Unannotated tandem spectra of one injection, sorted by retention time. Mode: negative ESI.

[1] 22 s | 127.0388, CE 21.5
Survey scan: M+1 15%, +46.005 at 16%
strong (>30%): 83.0486 127.0387
medium (5-30%): 95.0148

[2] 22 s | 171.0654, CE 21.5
strong (>30%): 127.0752 171.0652
medium (5-30%): 134.8931 115.9197 127.1115 136.8906 111.0800 113.9244 62.9844 74.9204

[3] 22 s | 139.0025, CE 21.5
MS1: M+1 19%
strong (>30%): 139.0029 71.0814 111.0072 71.0852
medium (5-30%): 71.0751

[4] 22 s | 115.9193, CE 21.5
strong (>30%): 115.9194
medium (5-30%): 99.9243

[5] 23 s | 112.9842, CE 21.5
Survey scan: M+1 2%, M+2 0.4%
strong (>30%): 68.9942
medium (5-30%): 112.9842

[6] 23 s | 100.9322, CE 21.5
strong (>30%): 100.9321 100.9246 99.9244
weak (<5%): 100.8983 101.0227 100.9631

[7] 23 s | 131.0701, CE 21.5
strong (>30%): 113.9248 99.9244
medium (5-30%): 87.0437 71.0628 85.0644 131.0702 98.9379
weak (<5%): 108.0670 64.9514

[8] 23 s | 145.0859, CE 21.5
strong (>30%): 115.9194 100.9322
medium (5-30%): 116.9194 99.9244 101.9324 116.9273
weak (<5%): 83.0486 71.0821 71.0855

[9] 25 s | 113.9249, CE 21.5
strong (>30%): 113.9249
medium (5-30%): 68.9942 97.9299 69.9976
weak (<5%): 57.9496 52.9994

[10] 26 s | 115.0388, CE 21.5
strong (>30%): 99.9243
medium (5-30%): 97.9299 68.9942

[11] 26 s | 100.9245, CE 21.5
strong (>30%): 100.9321 99.9243 100.9246
weak (<5%): 100.8989 101.0229

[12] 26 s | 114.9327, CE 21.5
strong (>30%): 114.9327 99.9243
medium (5-30%): 97.9298
weak (<5%): 68.9942

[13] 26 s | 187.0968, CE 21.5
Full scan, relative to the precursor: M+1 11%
strong (>30%): 187.0967 125.0959
medium (5-30%): 158.8922
weak (<5%): 113.9246 159.8926 99.9243 115.9190 143.8976 143.1067 126.0989 116.9273 143.0708 142.8965 59.0123 128.0879

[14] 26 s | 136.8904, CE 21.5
strong (>30%): 136.8905
medium (5-30%): 93.0330
weak (<5%): 83.0996 92.9108 78.0531

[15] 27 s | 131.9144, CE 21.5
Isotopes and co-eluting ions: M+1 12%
strong (>30%): 115.9194
medium (5-30%): 99.9243 100.9320
weak (<5%): 70.0904 70.0861

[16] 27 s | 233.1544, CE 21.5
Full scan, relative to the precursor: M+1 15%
strong (>30%): 233.1543
weak (<5%): 188.9420 83.0486 132.8981

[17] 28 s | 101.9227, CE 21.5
strong (>30%): 99.9243 101.9226

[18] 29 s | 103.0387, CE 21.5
strong (>30%): 100.9245 57.0331 103.0387 71.0777
medium (5-30%): 71.0824 71.0856 99.9244

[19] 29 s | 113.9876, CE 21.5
strong (>30%): 97.9299 68.9942 69.9976
medium (5-30%): 113.9875 53.0068 60.9519 79.9374 70.9557

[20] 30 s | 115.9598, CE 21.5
strong (>30%): 99.9243
medium (5-30%): 69.9061

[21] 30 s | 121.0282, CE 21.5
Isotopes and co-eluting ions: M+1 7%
strong (>30%): 121.0281
medium (5-30%): 94.0283

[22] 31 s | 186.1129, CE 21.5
strong (>30%): 186.1127 125.0958
medium (5-30%): 158.8925
weak (<5%): 169.0863 142.8965 116.9274 141.9052 56.9358

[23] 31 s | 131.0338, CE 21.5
strong (>30%): 113.9249 87.0436 99.9244
medium (5-30%): 131.0342 85.0644 98.9377 113.0232
weak (<5%): 83.9152 59.9857

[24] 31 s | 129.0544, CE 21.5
strong (>30%): 85.0282 99.9242 101.0228 84.9835
medium (5-30%): 129.0540 72.0969 67.8921

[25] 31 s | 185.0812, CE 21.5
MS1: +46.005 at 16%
strong (>30%): 141.0910 185.0811 156.8939
medium (5-30%): 99.9243 123.0801 140.8985 167.0704 125.0958 116.9272 138.8901 143.8358 88.0002

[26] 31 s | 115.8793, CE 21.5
strong (>30%): 99.9243
medium (5-30%): 69.5933 115.8792

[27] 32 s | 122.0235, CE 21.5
strong (>30%): 122.0235 94.0284
medium (5-30%): 95.0121
weak (<5%): 109.9874

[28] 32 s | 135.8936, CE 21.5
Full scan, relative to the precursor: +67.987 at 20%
strong (>30%): 135.8935
medium (5-30%): 99.9241 93.0329
weak (<5%): 58.8957

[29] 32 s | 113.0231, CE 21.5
strong (>30%): 68.9942

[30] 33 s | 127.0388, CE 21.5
strong (>30%): 70.7450 83.0487 127.0387
medium (5-30%): 50.4335 53.4242 64.8762 112.3113 70.6314 55.4734 89.6250 53.4487

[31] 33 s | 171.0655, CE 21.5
strong (>30%): 127.0750 171.0648
medium (5-30%): 127.1114 109.0644 134.8926 111.0796 115.9194 67.0861 91.9667

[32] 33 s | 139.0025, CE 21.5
strong (>30%): 111.0074 139.0025
medium (5-30%): 110.8939 120.1521 73.0485 94.9042

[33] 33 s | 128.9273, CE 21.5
strong (>30%): 99.9244 85.0280 84.9837
medium (5-30%): 101.0228

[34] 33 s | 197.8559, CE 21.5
strong (>30%): 197.8558
weak (<5%): 162.8388

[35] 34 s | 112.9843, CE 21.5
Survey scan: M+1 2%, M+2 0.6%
strong (>30%): 68.9942
medium (5-30%): 112.9842

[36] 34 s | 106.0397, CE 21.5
strong (>30%): 70.5822 106.0395 70.5781
medium (5-30%): 89.9242 62.0280 76.8246

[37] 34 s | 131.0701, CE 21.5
strong (>30%): 113.9249 87.0436 99.9244
medium (5-30%): 131.0700 85.0646 98.9379

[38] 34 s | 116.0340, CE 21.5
strong (>30%): 99.9243
medium (5-30%): 71.0803 71.0842

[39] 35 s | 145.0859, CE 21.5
strong (>30%): 115.9194 100.9322
medium (5-30%): 116.9194 99.9245 101.9324 116.9271
weak (<5%): 71.0807 101.0592 83.0488 71.0845

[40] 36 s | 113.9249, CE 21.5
strong (>30%): 113.9249
medium (5-30%): 69.9976 68.9942 97.9299
weak (<5%): 71.1027 67.0698 89.0246

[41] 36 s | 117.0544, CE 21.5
strong (>30%): 99.9243
medium (5-30%): 100.9245 73.0279

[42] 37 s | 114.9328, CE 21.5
strong (>30%): 114.9327 99.9243
medium (5-30%): 97.9299 68.9941

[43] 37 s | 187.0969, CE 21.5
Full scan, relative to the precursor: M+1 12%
strong (>30%): 187.0969 125.0958
medium (5-30%): 143.8980
weak (<5%): 159.8929 113.9250 71.0739 158.8923 71.0782 142.8973 126.0995 99.9242 115.9197 143.0700 116.9268 169.0853 97.9297 59.0125

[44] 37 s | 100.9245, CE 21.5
strong (>30%): 100.9246
medium (5-30%): 69.8994
weak (<5%): 83.9295

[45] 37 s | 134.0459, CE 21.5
strong (>30%): 116.9195 134.0460
medium (5-30%): 117.9172 101.9323
weak (<5%): 117.9249

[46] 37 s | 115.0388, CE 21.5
strong (>30%): 99.9243
medium (5-30%): 97.9298
weak (<5%): 68.9942 115.0387

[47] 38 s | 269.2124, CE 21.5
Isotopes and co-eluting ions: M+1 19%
strong (>30%): 269.2124
medium (5-30%): 71.0833 71.0785 71.0865 71.0714

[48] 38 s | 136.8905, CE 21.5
strong (>30%): 136.8905
medium (5-30%): 93.0332

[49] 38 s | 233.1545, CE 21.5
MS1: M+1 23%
strong (>30%): 233.1543
weak (<5%): 188.9413 83.0488 159.0659 157.9109 72.9649

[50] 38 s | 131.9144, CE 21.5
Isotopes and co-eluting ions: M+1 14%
strong (>30%): 115.9193
medium (5-30%): 99.9243 70.0880 100.9322

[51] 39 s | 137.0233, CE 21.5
strong (>30%): 93.0332 137.0233 70.9041
medium (5-30%): 99.9243 109.0287

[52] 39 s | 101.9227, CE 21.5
strong (>30%): 99.9243 101.9227

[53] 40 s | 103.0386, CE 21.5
strong (>30%): 100.9245 69.9528 57.0331
medium (5-30%): 103.0387 99.9243 57.9773 50.0475

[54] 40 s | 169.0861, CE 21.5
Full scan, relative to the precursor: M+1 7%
strong (>30%): 125.0959 169.0861
medium (5-30%): 134.8934 125.0595 97.0644 71.0486
weak (<5%): 141.0896 123.0797 58.0492

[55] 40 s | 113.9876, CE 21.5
strong (>30%): 68.9942 97.9299 69.9976
medium (5-30%): 113.9878 91.0969

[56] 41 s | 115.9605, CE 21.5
strong (>30%): 99.9243
medium (5-30%): 115.9608 73.0278 98.0234

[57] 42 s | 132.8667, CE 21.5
strong (>30%): 132.8666
medium (5-30%): 115.9194
weak (<5%): 100.9322 116.9195

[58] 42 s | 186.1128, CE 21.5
strong (>30%): 186.1127 125.0958
medium (5-30%): 99.9243 158.8922 142.8969 115.9196 142.9432 116.9273 84.9373 97.9298
weak (<5%): 129.9351 141.9039 143.0702 57.9741 125.8716 123.8765 166.8357

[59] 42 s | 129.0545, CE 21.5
strong (>30%): 84.9836 99.9243 85.0281
medium (5-30%): 129.0544 101.0230 97.9300

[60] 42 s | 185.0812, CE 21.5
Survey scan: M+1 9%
strong (>30%): 141.0909 185.0815 156.8939
medium (5-30%): 140.8984 125.0957 99.9243 123.0804 140.8662 59.9584 102.0450

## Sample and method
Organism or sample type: Solanum lycopersicum
MS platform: Thermo Q Exactive Plus Orbitrap
Preparation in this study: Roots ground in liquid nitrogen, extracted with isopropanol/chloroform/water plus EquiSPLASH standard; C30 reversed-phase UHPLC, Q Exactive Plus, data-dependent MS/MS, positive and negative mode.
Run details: material: roots; strain: Moneymaker; extract: isopropanol/chloroform/methanol lipid extraction; treatment: control (no waterlogging); method: C30 reversed phase, negative mode
Study: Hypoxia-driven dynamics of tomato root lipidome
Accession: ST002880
